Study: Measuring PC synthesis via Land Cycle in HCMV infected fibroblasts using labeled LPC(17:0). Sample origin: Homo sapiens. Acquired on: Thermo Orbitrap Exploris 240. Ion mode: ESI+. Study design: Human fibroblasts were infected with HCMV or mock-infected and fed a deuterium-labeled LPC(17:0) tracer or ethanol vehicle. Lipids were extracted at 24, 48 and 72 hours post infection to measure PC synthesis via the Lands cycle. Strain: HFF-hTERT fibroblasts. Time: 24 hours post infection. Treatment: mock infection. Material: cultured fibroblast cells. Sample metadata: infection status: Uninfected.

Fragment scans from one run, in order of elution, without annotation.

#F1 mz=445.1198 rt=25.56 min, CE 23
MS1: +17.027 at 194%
```text
78.920,60
115.880,52
127.977,61
180.871,54
182.173,53
184.908,54
263.182,51
287.090,50
359.028,100
```

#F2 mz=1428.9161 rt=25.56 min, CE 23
```text
408.687,98
480.328,93
529.355,83
605.586,91
639.118,100
772.943,92
786.658,95
976.478,92
1122.549,90
```

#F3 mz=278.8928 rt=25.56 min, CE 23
```text
76.002,20
108.118,19
135.873,18
201.947,19
203.085,100
```

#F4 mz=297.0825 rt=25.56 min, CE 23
```text
61.583,81
63.528,99
67.696,84
69.439,93
77.375,85
81.227,95
86.333,94
88.657,93
178.682,100
181.526,89
216.522,89
```

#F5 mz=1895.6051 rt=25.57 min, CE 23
```text
174.603,83
188.808,85
206.263,87
230.312,95
284.193,80
615.271,100
1183.502,95
```

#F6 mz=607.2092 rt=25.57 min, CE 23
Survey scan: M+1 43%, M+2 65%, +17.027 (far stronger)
```text
68.687,100
78.148,80
120.712,92
137.083,86
169.783,82
200.641,94
289.197,99
588.020,93
```

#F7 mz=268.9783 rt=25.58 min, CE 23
```text
56.672,93
120.285,77
141.500,80
190.933,92
203.729,100
225.171,95
```

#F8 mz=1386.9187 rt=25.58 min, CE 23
```text
256.155,68
294.191,100
364.954,80
424.422,93
433.008,75
435.301,75
472.931,74
603.606,75
614.655,77
712.365,81
859.612,76
```

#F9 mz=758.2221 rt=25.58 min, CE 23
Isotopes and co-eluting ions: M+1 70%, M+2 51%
```text
149.045,9
167.056,14
221.085,17
225.043,12
239.095,22
281.051,26
295.103,10
299.062,100
341.019,8
353.040,4
355.070,44
359.028,41
415.036,40
429.089,58
442.222,4
462.947,4
503.107,47
758.222,8
```

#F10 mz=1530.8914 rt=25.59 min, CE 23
```text
205.845,76
234.471,78
245.333,89
292.108,71
533.079,83
660.944,83
769.618,100
839.995,79
840.815,80
```

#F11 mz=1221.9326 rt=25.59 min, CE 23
```text
267.201,90
286.026,94
387.088,81
433.038,86
461.040,83
675.524,94
872.491,100
```

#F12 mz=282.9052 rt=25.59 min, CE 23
```text
50.790,87
54.433,81
57.126,92
58.053,100
62.320,91
68.820,78
163.787,96
210.046,98
```

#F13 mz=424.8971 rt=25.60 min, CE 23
```text
245.752,94
343.761,84
391.472,100
```

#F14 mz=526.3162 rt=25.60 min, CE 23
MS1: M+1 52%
```text
65.976,100
91.046,84
124.056,81
144.952,84
173.222,81
246.296,88
388.814,89
```

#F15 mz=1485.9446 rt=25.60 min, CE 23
```text
172.101,77
217.873,92
245.221,83
266.063,78
290.243,82
296.050,100
681.917,83
700.773,84
789.723,86
829.799,94
869.216,92
993.256,93
1142.316,94
1203.050,84
```

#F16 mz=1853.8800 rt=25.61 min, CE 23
```text
173.385,85
187.175,89
234.958,85
278.160,87
355.700,73
371.019,83
679.159,96
872.741,89
1062.494,100
```

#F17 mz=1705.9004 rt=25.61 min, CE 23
```text
155.527,80
163.108,77
164.867,76
197.924,100
217.210,91
240.152,82
250.574,80
312.911,96
613.865,94
940.346,88
994.289,93
1074.248,90
```

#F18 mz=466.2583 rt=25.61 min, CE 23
```text
110.064,80
190.914,80
353.905,95
358.080,76
396.394,86
448.827,100
```

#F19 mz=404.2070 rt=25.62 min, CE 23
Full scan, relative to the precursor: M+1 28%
```text
73.959,85
96.978,100
140.074,82
240.853,75
352.847,79
362.696,77
```

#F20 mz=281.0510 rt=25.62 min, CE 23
```text
106.049,41
109.138,43
126.937,41
238.095,39
281.050,100
```

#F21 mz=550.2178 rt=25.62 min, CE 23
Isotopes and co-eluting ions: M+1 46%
```text
86.919,81
159.069,100
199.821,88
216.123,92
233.159,100
283.202,84
296.738,88
```

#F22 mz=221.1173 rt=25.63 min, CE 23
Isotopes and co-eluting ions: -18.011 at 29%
```text
50.910,6
68.008,5
68.048,6
90.977,21
91.878,5
131.048,6
206.960,5
221.117,100
```

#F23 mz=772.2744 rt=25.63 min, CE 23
```text
80.948,100
85.004,57
141.058,72
214.002,59
303.737,63
```

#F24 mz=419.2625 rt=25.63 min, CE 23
```text
51.718,81
55.240,77
62.788,100
80.813,70
81.535,76
95.984,70
111.766,80
128.314,85
142.113,76
159.428,77
166.615,96
178.257,79
316.756,79
```

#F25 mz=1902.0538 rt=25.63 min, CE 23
```text
160.270,78
221.989,71
224.701,73
305.129,91
1019.337,99
1257.778,96
1449.543,100
```

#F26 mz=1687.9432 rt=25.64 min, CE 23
```text
155.207,67
174.042,100
185.836,71
199.928,72
207.916,68
343.578,82
446.635,79
562.252,84
629.303,82
```

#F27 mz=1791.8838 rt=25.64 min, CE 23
```text
178.424,80
183.695,74
348.464,81
447.343,92
740.063,91
775.964,100
830.127,85
```

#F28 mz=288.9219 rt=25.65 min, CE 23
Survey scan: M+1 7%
```text
90.977,84
194.911,21
220.935,100
```

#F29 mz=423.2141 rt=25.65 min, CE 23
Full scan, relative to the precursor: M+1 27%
```text
158.935,8
186.775,10
301.337,8
304.885,10
319.277,9
329.275,8
352.080,9
384.337,8
386.069,10
423.214,100
```

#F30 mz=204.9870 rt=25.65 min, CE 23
```text
76.105,9
88.978,24
98.899,10
204.987,100
```

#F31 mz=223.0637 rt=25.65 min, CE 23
```text
70.057,12
71.094,11
176.219,10
182.970,11
183.963,12
223.063,100
```

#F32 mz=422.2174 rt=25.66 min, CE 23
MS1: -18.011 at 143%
```text
75.982,77
115.857,81
137.002,84
154.843,84
179.915,80
216.159,81
267.876,77
347.791,100
```

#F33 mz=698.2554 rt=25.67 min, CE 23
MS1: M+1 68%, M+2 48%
```text
86.967,31
132.828,30
173.932,35
221.085,48
239.095,72
295.103,59
340.970,32
369.123,100
568.316,40
```

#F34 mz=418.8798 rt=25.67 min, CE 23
```text
81.950,80
88.978,100
105.099,78
176.989,81
212.042,77
```

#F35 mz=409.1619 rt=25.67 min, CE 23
```text
62.010,39
70.935,32
88.978,42
203.986,39
239.042,33
409.163,100
```

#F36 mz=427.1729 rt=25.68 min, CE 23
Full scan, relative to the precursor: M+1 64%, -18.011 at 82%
```text
92.952,18
95.064,16
316.990,21
427.172,100
```

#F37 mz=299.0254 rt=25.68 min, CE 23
```text
56.976,82
74.951,78
126.165,78
135.928,73
139.862,87
225.127,100
265.090,80
```

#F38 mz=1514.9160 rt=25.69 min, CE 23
```text
193.496,84
263.529,85
289.376,84
348.302,85
558.147,90
622.261,87
684.208,100
731.912,97
```

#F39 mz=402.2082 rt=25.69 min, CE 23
```text
131.973,75
185.939,85
277.920,100
281.250,92
286.752,80
331.898,73
368.169,90
377.380,89
```

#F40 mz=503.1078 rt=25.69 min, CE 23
```text
167.055,33
186.168,20
238.815,18
281.051,45
299.062,100
332.928,19
415.037,60
503.109,25
```

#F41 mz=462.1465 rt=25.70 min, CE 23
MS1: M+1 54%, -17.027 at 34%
```text
96.883,78
169.205,97
241.161,81
268.212,100
```

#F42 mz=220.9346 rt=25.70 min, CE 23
```text
49.469,19
54.376,15
55.393,17
90.977,100
117.561,19
```

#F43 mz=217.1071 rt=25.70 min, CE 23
```text
74.965,22
90.971,23
110.103,22
131.059,23
155.070,47
217.106,100
```

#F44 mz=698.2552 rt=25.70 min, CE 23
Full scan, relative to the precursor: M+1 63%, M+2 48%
```text
80.948,100
88.978,66
155.133,76
203.172,84
233.776,73
```

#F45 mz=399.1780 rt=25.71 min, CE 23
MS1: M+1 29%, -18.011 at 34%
```text
52.070,2
85.108,2
345.062,3
389.943,3
399.178,100
```

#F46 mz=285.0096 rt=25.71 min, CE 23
```text
50.982,86
251.288,100
271.769,90
```

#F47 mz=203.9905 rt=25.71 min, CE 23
```text
78.898,14
143.179,11
179.069,14
203.990,100
```

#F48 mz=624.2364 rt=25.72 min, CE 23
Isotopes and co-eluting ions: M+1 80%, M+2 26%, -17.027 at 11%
```text
113.099,72
229.279,95
344.093,100
400.321,83
575.691,86
```

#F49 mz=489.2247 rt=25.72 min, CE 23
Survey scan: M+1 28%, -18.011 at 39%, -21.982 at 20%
```text
95.886,10
192.235,10
297.356,10
380.325,10
400.985,10
439.920,10
489.225,100
```

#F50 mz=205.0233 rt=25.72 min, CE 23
```text
57.055,11
88.978,21
113.891,11
205.023,100
```

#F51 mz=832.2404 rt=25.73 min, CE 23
```text
107.967,9
211.768,8
221.084,9
239.095,11
258.782,7
280.774,8
281.051,11
299.062,22
355.070,100
359.029,14
397.062,7
403.328,10
415.037,22
429.089,19
527.905,8
673.948,8
```
